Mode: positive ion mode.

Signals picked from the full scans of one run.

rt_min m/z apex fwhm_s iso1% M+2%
3.47 787.230 5.5e1 3 - -
3.48 169.979 1.3e1 4 - -
3.48 154.997 1.2e1 6 - -
3.49 130.967 6.4e1 24 - -
3.56 117.091 3.4e1 3 - -
3.56 186.958 3.3e1 9 - -
3.56 279.134 2.8e1 2 - -
3.56 163.094 1.8e1 4 - -
3.57 438.188 6.2e1 2 - -
3.57 114.977 1.2e1 5 - -
3.57 112.959 1.2e1 6 - -
3.59 457.106 1.4e1 5 - -
3.59 338.546 2.5e1 3 - -
3.60 634.060 4.8e1 3 - -
3.60 635.068 4.7e1 4 - -
3.61 603.133 7.3e1 4 - -
3.61 680.072 3.1e1 4 - -
3.61 318.038 1.4e1 5 - -
3.67 444.214 3.0e1 3 - -
3.67 468.129 2.6e1 4 - -
3.67 727.195 1.6e1 4 - -
3.69 130.966 6.5e1 27 - -
3.70 147.041 1.9e1 3 - -
3.72 401.159 6.2e1 4 - -
3.72 437.200 3.9e1 3 - -
3.74 186.956 3.4e1 19 - -
3.74 115.967 1.4e1 5 - -
3.75 113.964 6.0e1 35 - -
3.75 100.508 1.2e1 11 - -
3.77 111.980 1.4e1 9 - -
3.78 407.170 3.9e1 5 - -
3.80 609.105 2.1e1 5 - -
3.80 584.383 1.8e1 4 - -
3.81 1215.194 5.2e1 3 - -
3.81 680.073 5.0e1 6 - -
3.81 681.072 4.5e1 3 - -
3.81 338.550 2.9e1 6 - -
3.81 629.146 1.4e1 4 - -
3.81 177.058 1.3e1 5 - -
3.82 159.966 1.3e1 4 - -
